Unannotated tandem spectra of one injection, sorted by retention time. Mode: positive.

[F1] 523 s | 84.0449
84.0448:100
71.9026:1
57.0534:7
56.0501:26

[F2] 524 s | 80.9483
80.9483:33
79.0546:14
71.1027:6
54.0345:100

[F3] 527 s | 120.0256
102.0916:100
74.0605:14
56.0500:7

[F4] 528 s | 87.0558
87.0560:33
73.0380:4
70.0656:100
61.9464:4
59.0610:18

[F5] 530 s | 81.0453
81.0452:92
79.0548:24
54.0345:100
51.9769:5

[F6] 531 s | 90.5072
72.0813:100
72.0448:4
71.0683:7
70.0657:5

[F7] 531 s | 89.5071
72.0813:100
72.0450:20
64.0458:4
61.0293:6

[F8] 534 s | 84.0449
84.0448:100
57.0535:15
56.0502:27

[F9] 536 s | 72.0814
72.0813:100
57.0580:11
56.0501:1
55.0549:40
55.0185:3

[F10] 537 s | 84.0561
84.0560:100
57.0536:41
56.0502:60

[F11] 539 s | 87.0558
87.0557:26
79.0156:3
70.0657:100
60.0451:4
59.0610:6

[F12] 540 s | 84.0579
84.0559:100
67.0548:4
57.0535:49
56.0502:65

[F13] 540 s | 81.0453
81.0451:89
79.0547:11
54.0345:100

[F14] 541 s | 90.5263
73.0847:4
72.0813:100
70.0655:6

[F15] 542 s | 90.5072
72.0813:100
70.0658:6

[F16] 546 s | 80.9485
80.9484:14
79.0549:4
54.0346:100
53.9980:3

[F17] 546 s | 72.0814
72.0813:100
70.0269:1
57.0580:11
56.0503:3
55.0549:34
55.0184:2

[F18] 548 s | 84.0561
84.0560:100
69.0579:2
67.0547:2
57.0535:60
56.0501:55

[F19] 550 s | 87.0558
87.0556:29
70.0657:100
60.0450:8
59.0610:15
58.0656:2

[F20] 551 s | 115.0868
115.0871:24
107.0609:7
97.0760:8
89.0302:4
82.0533:7
82.0091:4
74.0605:7
73.0766:100
72.0813:20
70.0849:4
70.0658:32
69.0704:19
59.0611:5
59.0372:41
56.0501:38

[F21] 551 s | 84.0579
84.0561:94
69.0579:2
67.0297:2
57.0535:100
56.0502:69

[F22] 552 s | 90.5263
72.0813:100
72.0449:5
51.9172:3

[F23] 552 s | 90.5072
72.0813:100
72.0450:4

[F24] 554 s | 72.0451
72.0450:28
57.0580:27
56.0501:6
55.0550:100
55.0185:6
54.0345:2
53.0392:3

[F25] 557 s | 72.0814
72.0813:100
57.0580:11
56.0501:3
55.0549:40
55.0185:2
54.0344:1
53.0392:1

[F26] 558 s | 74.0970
74.0969:100
57.0706:2
57.0342:1
56.0502:16

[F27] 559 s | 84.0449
84.0448:100
67.0548:1
57.0535:81
56.0502:56

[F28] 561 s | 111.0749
111.0749:10
106.0147:4
100.0141:2
98.9615:1
97.0098:58
94.0652:1
88.0046:100
83.0607:2
78.9993:6
70.0657:20
69.0452:1
68.0500:3
57.9354:3

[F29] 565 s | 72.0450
72.0449:38
57.0580:25
56.0501:4
55.0549:100
55.0185:7
54.0345:4
53.0393:4

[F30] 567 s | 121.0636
121.0638:71
106.0405:3
94.0658:4
93.0451:5
81.0452:100
73.0386:2
53.0763:2

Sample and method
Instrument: Q Exactive Plus
Sample: run type: blank; method: C18 reverse phase, positive mode, Q Exactive Plus
Title: Universtiy of Oklahoma USA soils 2019
Tags: soil, citizen science
MassIVE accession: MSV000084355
